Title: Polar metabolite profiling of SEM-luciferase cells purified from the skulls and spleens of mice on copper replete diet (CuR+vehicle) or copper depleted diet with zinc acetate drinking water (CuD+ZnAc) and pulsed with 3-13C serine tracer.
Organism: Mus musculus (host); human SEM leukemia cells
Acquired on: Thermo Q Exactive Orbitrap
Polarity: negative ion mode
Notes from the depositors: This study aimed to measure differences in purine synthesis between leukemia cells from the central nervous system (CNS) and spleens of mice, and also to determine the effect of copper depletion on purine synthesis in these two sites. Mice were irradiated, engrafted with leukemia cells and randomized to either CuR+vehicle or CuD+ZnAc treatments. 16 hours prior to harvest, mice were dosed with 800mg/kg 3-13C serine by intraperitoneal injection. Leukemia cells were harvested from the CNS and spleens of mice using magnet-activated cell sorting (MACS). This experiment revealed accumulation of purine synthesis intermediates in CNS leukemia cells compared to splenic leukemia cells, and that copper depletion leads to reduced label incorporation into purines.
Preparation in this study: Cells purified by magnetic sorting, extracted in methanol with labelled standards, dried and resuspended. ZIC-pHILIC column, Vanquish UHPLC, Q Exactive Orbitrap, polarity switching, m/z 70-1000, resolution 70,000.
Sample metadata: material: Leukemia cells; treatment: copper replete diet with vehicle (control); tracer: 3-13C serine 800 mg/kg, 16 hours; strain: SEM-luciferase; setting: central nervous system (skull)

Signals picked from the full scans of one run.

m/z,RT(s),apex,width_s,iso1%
287.998,181,1.7e6,19,-
189.980,182,3.6e6,37,-
263.972,182,3.0e6,11,-
199.991,182,2.0e6,8,-
138.969,184,4.1e6,28,-
618.958,184,4.1e6,21,-
111.986,184,3.5e6,31,-
247.978,184,2.4e6,13,-
141.985,184,1.4e6,11,-
813.927,185,4.3e6,18,-
111.991,185,2.9e6,8,-
257.952,185,2.1e6,9,-
138.991,186,3.3e6,10,-
257.936,186,1.8e6,10,-
83.992,187,3.1e6,21,-
94.996,187,3.0e6,23,-
214.996,187,2.6e6,30,-
262.984,188,4.1e6,9,-
814.924,188,2.7e6,22,-
226.010,189,4.2e6,15,-
176.984,189,2.8e6,28,-
170.980,189,2.4e6,24,-
278.984,189,2.3e6,13,-
105.022,189,2.3e6,28,-
171.996,189,2.0e6,6,-
306.968,192,4.7e6,22,-
237.977,192,1.9e6,16,-
138.991,193,4.1e6,11,-
154.997,193,3.7e6,13,-
109.983,193,3.2e6,58,-
576.770,193,3.2e6,18,-
219.983,194,3.1e6,17,-
78.906,194,1.9e6,6,-
205.974,195,4.4e6,99,-
168.046,195,4.1e6,79,-
126.986,195,3.9e6,95,-
258.012,195,2.9e6,11,-
192.979,195,2.8e6,23,-
201.997,196,2.4e6,30,-
178.988,197,3.1e6,39,-
139.981,197,3.0e6,19,-
235.978,200,4.6e6,56,-
156.001,200,3.3e6,17,-
141.985,200,2.6e6,24,-
184.023,203,4.2e6,39,-
262.989,203,3.8e6,18,-
174.015,203,1.8e6,38,-
220.974,204,2.4e6,14,-
291.957,205,3.0e6,9,-
153.990,205,2.1e6,30,-
170.992,206,2.6e6,34,-
589.778,209,3.5e6,15,-
259.964,209,2.4e6,11,-
154.997,210,4.6e6,9,-
200.014,210,3.7e6,79,-
394.759,211,3.3e6,23,-
228.008,211,3.0e6,71,-
823.918,211,2.6e6,8,-
202.014,211,2.2e6,15,-
138.991,212,4.1e6,8,-
220.974,212,2.6e6,13,-
258.008,213,4.6e6,17,-
394.924,213,3.8e6,42,-
247.978,215,3.1e6,86,-
230.995,215,2.7e6,8,-
105.022,216,2.5e6,10,-
201.997,216,2.3e6,9,-
490.252,218,2.8e6,6,-
241.975,218,2.3e6,32,-
154.004,219,4.0e6,19,-
218.990,220,3.9e6,88,-
394.917,220,3.7e6,9,-
214.996,220,3.2e6,13,-
139.023,221,3.6e6,103,-
202.987,223,4.6e6,70,-
212.018,224,3.8e6,71,-
262.984,224,3.5e6,16,-
576.770,225,2.9e6,17,-
394.759,227,4.0e6,42,-
156.002,227,2.5e6,8,-
241.975,228,2.9e6,10,-
258.097,229,4.6e6,16,-
263.972,232,2.8e6,21,-
395.181,233,4.2e6,16,-
198.986,233,2.4e6,10,-
78.906,233,2.2e6,73,-
94.996,234,3.5e6,37,-
220.974,234,2.0e6,10,-
192.979,235,3.3e6,49,-
310.977,235,2.3e6,8,-
138.992,237,4.3e6,23,-
91.717,237,3.9e6,63,-
277.990,237,3.7e6,9,-
92.998,237,3.0e6,14,-
176.984,237,2.9e6,17,-
202.014,237,2.6e6,22,-
170.992,237,2.4e6,5,-
171.996,237,2.4e6,13,-
233.977,239,4.0e6,69,-
230.995,239,3.1e6,18,-
